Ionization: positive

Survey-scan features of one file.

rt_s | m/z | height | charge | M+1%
42 | 112.009 | 2.7e2 | - | -
43 | 223.990 | 4.7e2 | - | -
43 | 182.965 | 3.8e2 | - | -
43 | 200.976 | 3.0e2 | - | -
43 | 640.884 | 2.6e2 | - | -
43 | 140.964 | 2.3e2 | - | -
43 | 638.885 | 2.3e2 | - | -
43 | 639.886 | 2.0e2 | - | -
43 | 224.995 | 1.8e2 | - | -
43 | 225.991 | 1.6e2 | 1 | 18
43 | 114.990 | 1.5e2 | 1 | 17
43 | 670.840 | 1.5e2 | - | -
43 | 384.931 | 1.4e2 | - | -
43 | 642.881 | 1.4e2 | - | -
43 | 184.966 | 1.4e2 | - | -
43 | 669.841 | 1.4e2 | - | -
43 | 268.951 | 1.3e2 | - | -
43 | 183.969 | 1.3e2 | - | -
43 | 128.023 | 1.2e2 | - | -
43 | 672.837 | 1.1e2 | 1 | 64
43 | 202.975 | 1.0e2 | - | -
43 | 299.903 | 9.5e1 | - | -
43 | 410.925 | 8.0e1 | - | -
43 | 526.905 | 7.5e1 | - | -
43 | 412.924 | 5.8e1 | - | -
43 | 110.001 | 7.8e2 | - | -
43 | 111.012 | 2.7e2 | - | -
43 | 413.883 | 1.8e2 | - | -
43 | 382.930 | 1.7e2 | - | -
43 | 671.837 | 1.6e2 | - | -
43 | 414.885 | 1.1e2 | - | -
43 | 383.931 | 1.1e2 | - | -
43 | 444.838 | 1.0e2 | 1 | 46
43 | 201.979 | 8.8e1 | - | -
43 | 296.948 | 6.0e1 | - | -
44 | 254.947 | 1.9e2 | - | -
44 | 151.039 | 1.2e2 | - | -
44 | 214.917 | 9.7e1 | - | -
44 | 112.970 | 8.9e1 | - | -
44 | 231.928 | 8.7e1 | - | -
44 | 255.945 | 8.4e1 | - | -
46 | 320.868 | 6.0e2 | - | -
46 | 662.733 | 1.3e2 | - | -
47 | 526.759 | 4.6e2 | - | -
47 | 442.797 | 3.9e2 | - | -
47 | 426.824 | 2.5e2 | - | -
47 | 276.877 | 2.3e2 | - | -
47 | 512.782 | 1.5e2 | - | -
47 | 494.813 | 1.5e2 | - | -
47 | 594.748 | 1.2e2 | - | -
47 | 678.712 | 1.2e2 | - | -
47 | 578.771 | 8.5e1 | - | -
47 | 360.835 | 8.1e1 | - | -
47 | 274.876 | 8.7e2 | - | -
47 | 190.915 | 3.1e2 | - | -
47 | 600.700 | 1.5e2 | - | -
47 | 770.628 | 8.7e1 | - | -
47 | 1014.547 | 7.7e1 | - | -
48 | 290.848 | 2.7e3 | - | -
48 | 206.884 | 1.6e3 | - | -
48 | 122.924 | 1.1e3 | - | -
48 | 292.849 | 8.6e2 | - | -
48 | 208.888 | 4.7e2 | - | -
48 | 542.732 | 4.0e2 | - | -
48 | 458.771 | 3.8e2 | - | -
48 | 124.926 | 2.2e2 | - | -
48 | 528.759 | 2.1e2 | - | -
48 | 460.771 | 1.8e2 | - | -
48 | 364.795 | 1.8e2 | - | -
48 | 444.796 | 1.7e2 | - | -
48 | 700.639 | 1.6e2 | - | -
48 | 532.714 | 1.4e2 | - | -
48 | 294.850 | 1.3e2 | - | -
48 | 702.634 | 1.1e2 | - | -
48 | 618.676 | 1.1e2 | - | -
48 | 296.810 | 1.0e2 | - | -
48 | 214.849 | 9.6e1 | - | -
48 | 716.615 | 7.7e1 | - | -
48 | 366.794 | 6.2e1 | - | -
48 | 874.548 | 5.8e1 | - | -
49 | 208.977 | 3.8e2 | - | -
49 | 196.877 | 1.0e2 | - | -
49 | 175.123 | 1.9e2 | - | -
50 | 104.102 | 6.2e2 | - | -
50 | 185.037 | 4.0e2 | - | -
50 | 171.020 | 1.7e2 | - | -
50 | 468.737 | 9.9e1 | - | -
50 | 174.896 | 1.7e2 | - | -
51 | 305.140 | 7.8e1 | - | -
51 | 148.060 | 5.9e2 | - | -
51 | 130.049 | 4.4e2 | - | -
51 | 102.056 | 1.3e2 | - | -
52 | 147.079 | 2.8e2 | - | -
52 | 104.072 | 2.2e2 | - | -
52 | 215.022 | 1.2e2 | - | -
52 | 149.067 | 6.0e1 | - | -
53 | 203.056 | 1.4e2 | - | -
53 | 104.107 | 2.2e2 | - | -
53 | 219.031 | 1.5e2 | - | -
54 | 455.117 | 4.4e2 | 1 | 18
